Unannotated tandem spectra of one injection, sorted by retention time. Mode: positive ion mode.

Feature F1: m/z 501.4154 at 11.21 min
123.833; 72,
158.963; 220,
226.951; 999,
227.952; 98,
252.883; 75,
294.937; 104,
321.854; 72,
362.927; 78,
379.000; 78,
453.337; 73

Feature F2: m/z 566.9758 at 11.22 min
101.072; 98,
158.964; 427,
226.952; 999,
294.935; 130,
362.926; 474,
363.921; 89,
399.216; 86,
430.919; 458,
469.410; 86,
518.297; 91

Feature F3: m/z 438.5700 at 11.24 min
173.113; 584,
186.882; 615,
240.267; 599,
242.278; 891,
269.153; 753,
286.312; 784,
371.165; 999,
371.825; 692,
412.111; 661,
420.329; 630

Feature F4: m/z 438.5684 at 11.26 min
146.973; 677,
158.970; 870,
214.257; 999,
225.073; 580,
264.928; 596,
268.272; 628,
270.320; 789,
373.169; 838,
385.393; 628,
436.285; 838

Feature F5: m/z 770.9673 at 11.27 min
158.963; 377,
226.952; 999,
242.928; 118,
362.927; 369,
430.913; 395,
473.076; 134,
498.906; 424,
566.891; 389,
618.316; 120,
634.872; 332

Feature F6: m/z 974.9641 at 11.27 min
226.951; 999,
294.942; 174,
351.104; 165,
362.928; 337,
430.913; 179,
566.889; 220,
702.863; 330,
770.847; 147,
971.673; 174,
972.690; 163

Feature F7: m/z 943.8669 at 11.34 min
201.048; 652,
227.059; 968,
494.804; 724,
585.539; 642,
635.184; 703,
771.221; 846,
832.004; 673,
833.001; 693,
941.146; 999,
942.139; 836

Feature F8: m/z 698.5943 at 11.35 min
159.038; 235,
227.059; 999,
228.066; 86,
295.072; 85,
363.106; 372,
431.120; 397,
499.148; 228,
567.160; 275,
635.182; 169,
696.359; 99

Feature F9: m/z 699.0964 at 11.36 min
159.042; 160,
227.060; 999,
363.101; 177,
431.122; 404,
432.132; 81,
499.139; 322,
567.164; 272,
633.845; 103,
635.175; 111,
696.826; 79

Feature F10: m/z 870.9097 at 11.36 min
159.037; 178,
162.094; 125,
227.059; 999,
293.226; 125,
363.102; 267,
431.121; 176,
567.160; 278,
635.182; 127,
703.190; 222,
867.993; 151

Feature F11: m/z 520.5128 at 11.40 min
163.114; 634,
227.058; 902,
321.016; 816,
330.997; 891,
389.037; 999,
431.124; 677,
517.677; 741,
518.585; 913,
518.706; 763,
518.811; 741

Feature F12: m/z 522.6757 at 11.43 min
269.906; 57,
321.020; 87,
324.065; 48,
389.041; 57,
480.748; 75,
519.568; 44,
519.599; 50,
519.729; 48,
520.685; 999,
520.828; 122

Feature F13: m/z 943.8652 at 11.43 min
227.058; 999,
228.063; 205,
388.452; 198,
429.662; 198,
431.121; 241,
831.996; 358,
855.063; 249,
941.143; 596,
941.993; 260,
942.150; 399

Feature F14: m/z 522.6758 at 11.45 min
135.115; 86,
217.033; 117,
227.057; 120,
321.020; 106,
322.025; 77,
389.043; 159,
399.074; 79,
519.548; 88,
520.683; 999,
520.825; 219

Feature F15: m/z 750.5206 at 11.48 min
227.062; 342,
363.108; 142,
695.682; 130,
709.724; 999,
710.723; 580,
711.721; 867,
712.714; 327,
746.924; 187,
747.209; 157,
748.943; 166

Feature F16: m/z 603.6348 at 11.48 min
159.040; 284,
227.061; 999,
418.123; 251,
434.532; 284,
489.003; 251,
503.718; 257,
535.711; 382,
557.822; 284,
573.635; 240,
601.748; 317

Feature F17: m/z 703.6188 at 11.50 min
159.038; 291,
227.059; 999,
363.098; 144,
431.121; 623,
432.121; 141,
479.490; 266,
499.136; 139,
567.147; 202,
591.670; 589,
592.667; 161

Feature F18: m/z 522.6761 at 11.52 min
159.034; 254,
211.232; 227,
217.025; 236,
321.016; 322,
329.008; 245,
374.133; 218,
389.265; 332,
519.813; 363,
520.681; 999,
520.827; 740

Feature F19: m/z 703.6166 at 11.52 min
159.039; 323,
227.058; 783,
363.101; 323,
431.120; 999,
479.497; 213,
567.165; 145,
591.666; 528,
592.673; 138,
701.834; 185,
701.875; 141

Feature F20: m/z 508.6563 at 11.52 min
227.060; 999,
288.305; 563,
405.121; 679,
422.357; 576,
439.351; 820,
454.005; 563,
457.813; 538,
490.760; 615,
506.766; 820,
506.803; 820

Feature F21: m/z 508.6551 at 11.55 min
163.190; 438,
227.061; 999,
271.108; 504,
318.962; 485,
454.028; 457,
469.555; 656,
485.216; 485,
505.686; 447,
506.497; 466,
506.776; 495

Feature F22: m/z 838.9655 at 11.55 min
227.060; 999,
291.336; 125,
295.077; 112,
431.120; 195,
499.137; 145,
567.164; 525,
635.182; 177,
703.207; 347,
771.220; 196,
836.017; 112

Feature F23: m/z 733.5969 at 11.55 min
142.824; 97,
159.039; 197,
212.189; 90,
227.060; 999,
251.211; 192,
279.220; 144,
363.098; 259,
431.119; 211,
673.789; 185,
730.884; 105

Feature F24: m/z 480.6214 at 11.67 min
133.048; 999,
190.089; 655,
227.009; 655,
256.001; 753,
257.132; 721,
354.092; 917,
426.505; 688,
447.175; 982,
472.828; 753,
478.659; 770

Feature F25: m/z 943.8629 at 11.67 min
135.122; 291,
201.003; 275,
227.006; 999,
374.254; 265,
431.013; 530,
635.017; 275,
703.627; 311,
831.778; 316,
940.904; 765,
941.915; 790

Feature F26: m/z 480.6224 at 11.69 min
158.999; 999,
174.974; 935,
298.978; 956,
299.085; 808,
313.160; 765,
346.289; 956,
441.406; 956,
442.268; 914,
443.110; 956,
476.523; 999

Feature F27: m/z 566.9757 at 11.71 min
159.038; 540,
227.058; 999,
295.076; 220,
363.098; 861,
364.107; 129,
365.099; 128,
431.120; 421,
433.116; 106,
522.805; 131,
563.695; 158

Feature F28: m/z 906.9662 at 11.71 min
159.038; 169,
218.221; 123,
227.058; 999,
295.082; 204,
431.119; 302,
477.053; 123,
567.159; 191,
635.179; 248,
703.199; 252,
771.214; 307

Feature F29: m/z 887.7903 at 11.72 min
159.038; 899,
227.058; 644,
494.800; 622,
532.499; 733,
608.543; 755,
609.564; 699,
610.557; 810,
663.723; 866,
885.049; 777,
886.060; 999

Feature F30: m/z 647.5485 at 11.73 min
118.079; 457,
158.998; 470,
200.998; 398,
227.001; 529,
317.286; 366,
423.300; 581,
535.453; 999,
536.453; 797,
577.622; 522,
591.514; 503

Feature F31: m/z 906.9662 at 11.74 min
158.998; 192,
227.003; 999,
295.014; 267,
363.007; 281,
431.014; 237,
499.021; 216,
635.029; 354,
703.029; 177,
771.033; 278,
772.040; 136

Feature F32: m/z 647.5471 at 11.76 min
158.962; 340,
213.076; 199,
226.949; 561,
242.919; 205,
423.193; 171,
430.913; 219,
485.056; 171,
535.323; 999,
536.330; 157,
577.481; 168

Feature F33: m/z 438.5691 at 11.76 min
181.966; 620,
214.225; 999,
246.076; 605,
255.232; 666,
285.285; 802,
371.168; 787,
383.044; 742,
389.027; 620,
395.404; 666,
405.407; 620

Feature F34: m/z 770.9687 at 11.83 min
158.964; 304,
226.951; 999,
227.957; 130,
294.939; 118,
362.928; 197,
430.912; 359,
498.902; 447,
566.890; 260,
634.872; 139,
704.519; 133

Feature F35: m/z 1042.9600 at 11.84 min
226.953; 999,
362.925; 354,
430.913; 223,
498.897; 126,
562.376; 103,
566.897; 143,
702.861; 190,
770.855; 97,
906.846; 143,
1038.798; 139

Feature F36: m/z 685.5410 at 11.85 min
121.067; 370,
226.946; 999,
362.924; 622,
430.921; 468,
481.224; 405,
498.894; 419,
572.433; 433,
682.508; 510,
683.100; 426,
683.540; 377

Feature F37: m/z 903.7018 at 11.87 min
158.964; 191,
226.950; 999,
294.939; 115,
362.925; 221,
430.917; 230,
634.877; 132,
702.868; 193,
770.849; 144,
825.535; 107,
885.557; 144

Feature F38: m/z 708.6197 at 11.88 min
439.202; 270,
440.205; 108,
495.265; 999,
496.271; 403,
551.329; 516,
552.333; 190,
607.390; 271,
608.393; 129,
663.455; 766,
664.458; 402

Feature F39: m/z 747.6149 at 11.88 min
226.947; 572,
233.082; 365,
251.086; 825,
269.103; 621,
575.351; 404,
685.433; 663,
687.484; 456,
709.380; 999,
710.389; 339,
744.543; 372

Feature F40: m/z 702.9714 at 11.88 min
158.964; 256,
226.950; 999,
362.923; 276,
430.915; 663,
495.263; 169,
498.898; 153,
551.327; 239,
634.883; 149,
663.461; 234,
701.414; 209

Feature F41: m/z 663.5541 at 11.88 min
226.951; 273,
362.922; 328,
430.914; 395,
439.204; 642,
440.207; 395,
495.264; 999,
496.262; 500,
551.325; 282,
607.392; 360,
661.460; 285

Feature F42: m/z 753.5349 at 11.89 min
158.960; 109,
226.950; 193,
685.438; 999,
686.443; 469,
687.439; 106,
709.384; 205,
710.383; 190,
711.373; 275,
712.383; 155,
749.502; 85

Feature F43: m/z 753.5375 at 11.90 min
337.020; 70,
431.012; 75,
606.933; 77,
685.595; 999,
686.599; 512,
687.599; 147,
709.540; 189,
710.548; 125,
711.547; 285,
712.531; 117

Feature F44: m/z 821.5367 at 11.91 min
146.152; 117,
161.146; 122,
227.003; 193,
431.008; 89,
477.421; 113,
652.032; 88,
685.597; 999,
686.600; 611,
687.598; 131,
819.839; 100

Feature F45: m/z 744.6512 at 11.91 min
227.002; 630,
234.143; 327,
251.148; 660,
269.169; 999,
473.059; 309,
575.488; 751,
664.610; 405,
681.295; 345,
687.651; 508,
742.702; 533

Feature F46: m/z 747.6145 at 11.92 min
227.001; 270,
251.149; 949,
269.163; 305,
635.513; 259,
685.594; 655,
709.542; 999,
710.547; 583,
711.551; 380,
744.704; 424,
745.722; 438

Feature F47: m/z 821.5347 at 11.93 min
159.003; 78,
162.944; 79,
227.004; 211,
261.141; 81,
363.011; 131,
684.639; 105,
685.595; 999,
686.599; 575,
687.598; 93,
818.823; 110

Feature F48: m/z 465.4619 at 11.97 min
159.005; 339,
160.006; 218,
227.006; 999,
228.012; 232,
279.337; 201,
295.153; 236,
350.908; 210,
360.076; 236,
383.203; 196,
463.406; 205

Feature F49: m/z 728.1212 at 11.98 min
685.602; 999,
686.605; 434,
687.606; 107,
688.608; 30

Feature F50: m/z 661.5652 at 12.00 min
225.184; 541,
377.370; 330,
437.421; 321,
439.414; 577,
440.419; 238,
490.554; 325,
495.503; 999,
496.508; 468,
549.595; 857,
658.826; 353

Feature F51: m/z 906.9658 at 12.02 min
227.060; 999,
363.108; 285,
431.123; 497,
567.168; 224,
635.178; 261,
703.205; 580,
771.224; 415,
886.976; 232,
903.996; 406,
905.010; 293

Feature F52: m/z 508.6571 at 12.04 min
66.079; 594,
227.056; 608,
228.066; 565,
305.136; 594,
370.400; 565,
371.339; 623,
431.121; 579,
475.013; 753,
482.924; 594,
505.667; 999

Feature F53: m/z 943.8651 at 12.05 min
159.039; 432,
227.061; 999,
277.309; 512,
431.117; 648,
526.474; 456,
537.484; 432,
700.614; 561,
832.006; 611,
941.135; 537,
942.148; 802

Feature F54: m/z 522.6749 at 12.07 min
145.049; 176,
217.023; 201,
252.997; 176,
329.007; 183,
389.077; 226,
405.102; 176,
480.743; 999,
484.698; 172,
489.539; 179,
520.830; 637

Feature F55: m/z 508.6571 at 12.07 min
159.042; 268,
169.146; 261,
273.275; 281,
303.133; 352,
334.967; 392,
347.354; 281,
371.352; 268,
471.337; 366,
505.904; 320,
506.767; 999

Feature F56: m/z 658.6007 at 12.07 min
179.155; 313,
207.163; 324,
225.183; 999,
226.188; 229,
377.372; 259,
434.449; 167,
489.554; 545,
490.559; 172,
601.730; 471,
656.795; 278

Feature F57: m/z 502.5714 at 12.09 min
92.025; 174,
182.984; 177,
217.243; 183,
227.062; 999,
230.115; 157,
243.038; 210,
297.294; 174,
389.043; 216,
435.111; 183,
500.757; 282

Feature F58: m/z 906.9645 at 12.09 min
227.059; 999,
363.099; 275,
567.162; 193,
635.184; 246,
703.207; 141,
771.228; 136,
839.245; 172,
885.992; 142,
904.003; 432,
905.001; 179

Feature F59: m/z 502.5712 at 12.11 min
114.104; 171,
159.037; 149,
227.059; 999,
228.068; 260,
229.065; 190,
271.715; 165,
301.314; 152,
352.120; 149,
389.043; 206,
479.702; 171

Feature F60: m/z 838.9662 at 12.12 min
227.060; 999,
229.069; 134,
295.078; 134,
300.303; 163,
363.098; 300,
431.123; 170,
567.162; 345,
703.201; 321,
771.246; 279,
782.935; 153

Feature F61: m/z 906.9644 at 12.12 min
159.038; 184,
227.058; 999,
229.066; 221,
363.099; 360,
431.120; 338,
432.122; 217,
635.183; 539,
771.222; 323,
904.000; 530,
905.006; 571

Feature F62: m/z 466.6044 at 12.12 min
95.133; 357,
163.013; 357,
227.061; 999,
254.008; 366,
259.238; 437,
331.150; 339,
355.140; 490,
422.689; 357,
464.533; 517,
465.053; 428

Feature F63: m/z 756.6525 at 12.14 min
159.041; 564,
227.059; 999,
246.269; 610,
274.274; 724,
320.304; 923,
472.506; 549,
499.142; 534,
584.674; 938,
696.854; 747,
712.728; 732

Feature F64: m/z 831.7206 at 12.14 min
219.013; 222,
227.060; 999,
239.199; 323,
323.271; 218,
363.100; 264,
431.120; 424,
459.002; 218,
572.566; 256,
693.167; 218,
719.824; 273

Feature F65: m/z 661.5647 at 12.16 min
225.184; 939,
226.183; 399,
227.059; 803,
307.275; 323,
363.096; 384,
495.502; 404,
549.607; 646,
601.734; 636,
658.814; 999,
659.827; 833

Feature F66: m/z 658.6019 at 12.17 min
179.158; 412,
207.166; 586,
221.199; 452,
225.182; 999,
227.062; 634,
377.381; 753,
399.052; 420,
434.465; 769,
549.610; 983,
601.734; 428

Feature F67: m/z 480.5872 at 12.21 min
181.790; 936,
219.198; 729,
228.060; 978,
341.351; 895,
343.790; 999,
369.369; 729,
371.331; 770,
414.453; 811,
476.970; 749,
478.476; 978

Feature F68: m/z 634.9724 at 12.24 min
112.023; 92,
159.039; 516,
227.058; 999,
228.065; 132,
363.103; 777,
431.118; 478,
435.533; 88,
499.145; 162,
500.149; 129,
510.830; 118

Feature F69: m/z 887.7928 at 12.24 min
159.040; 282,
227.059; 999,
363.098; 473,
431.128; 244,
499.144; 225,
645.719; 221,
701.792; 233,
777.920; 214,
866.920; 206,
886.050; 278

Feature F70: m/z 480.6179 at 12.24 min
102.138; 839,
155.877; 779,
217.023; 959,
242.095; 979,
297.242; 799,
328.701; 819,
395.230; 799,
413.449; 819,
464.713; 999,
465.009; 919

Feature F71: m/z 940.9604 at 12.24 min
227.058; 999,
363.100; 456,
432.117; 304,
499.141; 304,
567.143; 321,
567.156; 296,
636.175; 251,
703.201; 243,
771.216; 551,
839.233; 267

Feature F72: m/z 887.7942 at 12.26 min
159.036; 263,
225.957; 301,
227.057; 999,
243.036; 237,
431.119; 237,
494.796; 301,
775.902; 413,
776.908; 469,
884.005; 280,
886.078; 331

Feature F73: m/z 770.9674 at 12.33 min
159.040; 279,
227.060; 999,
363.102; 300,
431.120; 319,
499.080; 79,
499.145; 271,
500.146; 96,
567.163; 364,
635.185; 112,
703.212; 87

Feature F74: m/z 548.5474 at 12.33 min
127.109; 793,
159.037; 734,
277.343; 749,
279.319; 940,
355.007; 705,
431.115; 763,
464.347; 720,
545.629; 999,
546.634; 734,
546.698; 763

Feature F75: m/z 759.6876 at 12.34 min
227.058; 627,
363.099; 258,
489.106; 227,
499.135; 248,
647.762; 644,
648.754; 279,
755.798; 241,
756.894; 803,
757.399; 999,
757.898; 503

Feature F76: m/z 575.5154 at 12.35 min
123.108; 205,
199.112; 233,
309.766; 205,
322.749; 205,
351.257; 458,
371.256; 245,
463.420; 999,
464.422; 644,
572.611; 209,
573.531; 332

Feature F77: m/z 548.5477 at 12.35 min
270.308; 999,
271.314; 215,
298.345; 768,
299.350; 303,
326.385; 589,
327.387; 165,
544.302; 114,
546.500; 128,
546.565; 124,
546.621; 105

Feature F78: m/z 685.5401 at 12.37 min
164.090; 795,
264.268; 888,
324.879; 814,
468.114; 888,
548.462; 833,
602.929; 814,
624.464; 814,
683.520; 906,
683.949; 833,
685.541; 999

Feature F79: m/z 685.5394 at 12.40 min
121.028; 706,
181.049; 689,
306.917; 844,
311.919; 741,
326.295; 741,
387.277; 758,
397.420; 723,
548.456; 672,
615.501; 723,
665.963; 999

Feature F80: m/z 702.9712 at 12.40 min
158.961; 284,
171.044; 100,
226.948; 945,
227.957; 139,
362.924; 183,
430.908; 999,
459.313; 100,
498.905; 118,
566.883; 112,
699.483; 105

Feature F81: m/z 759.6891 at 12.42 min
226.952; 390,
405.191; 170,
535.318; 375,
647.448; 999,
648.455; 717,
649.458; 224,
756.528; 764,
757.033; 381,
757.386; 192,
757.530; 463

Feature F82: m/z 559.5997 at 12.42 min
158.964; 677,
203.918; 891,
221.110; 661,
226.964; 891,
233.142; 707,
252.227; 677,
337.851; 753,
353.932; 861,
510.444; 769,
557.107; 999

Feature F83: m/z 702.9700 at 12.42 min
158.962; 279,
226.951; 999,
294.940; 70,
362.928; 250,
430.912; 794,
498.897; 146,
565.007; 73,
566.888; 189,
699.562; 86,
701.437; 94

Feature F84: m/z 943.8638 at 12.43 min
158.958; 423,
226.952; 999,
362.923; 454,
517.257; 354,
629.468; 391,
719.470; 354,
831.593; 338,
832.604; 475,
940.696; 386,
941.708; 750

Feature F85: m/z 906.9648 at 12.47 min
159.003; 257,
227.005; 999,
363.013; 155,
431.022; 193,
499.022; 204,
635.021; 237,
703.030; 274,
771.032; 349,
903.864; 134,
904.818; 141

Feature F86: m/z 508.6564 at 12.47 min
243.995; 505,
251.152; 620,
256.321; 505,
282.339; 482,
318.875; 528,
336.887; 517,
451.914; 517,
471.925; 517,
506.654; 781,
506.684; 999

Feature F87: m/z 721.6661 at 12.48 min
227.006; 263,
448.010; 134,
516.028; 144,
584.022; 118,
657.545; 164,
685.596; 999,
686.604; 243,
718.768; 170,
718.992; 120,
719.655; 124

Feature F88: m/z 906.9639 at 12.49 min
158.960; 142,
226.951; 999,
294.936; 163,
362.926; 405,
430.912; 146,
495.565; 118,
498.899; 152,
634.880; 408,
702.866; 182,
770.853; 254

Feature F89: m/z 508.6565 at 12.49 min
207.942; 799,
216.919; 779,
226.964; 799,
252.870; 799,
256.254; 999,
256.299; 779,
338.345; 899,
362.934; 879,
443.117; 839,
474.795; 859

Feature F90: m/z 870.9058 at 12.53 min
226.983; 999,
242.955; 140,
362.979; 125,
371.931; 123,
430.976; 186,
498.980; 161,
566.972; 253,
702.985; 111,
867.733; 113,
868.690; 150

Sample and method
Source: Cyanobacteria
MS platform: maXis
Preparation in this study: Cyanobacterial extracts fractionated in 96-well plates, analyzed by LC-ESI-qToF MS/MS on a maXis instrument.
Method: LC-ESI-qToF MS/MS, maXis
Study: Cyanobacteria
MassIVE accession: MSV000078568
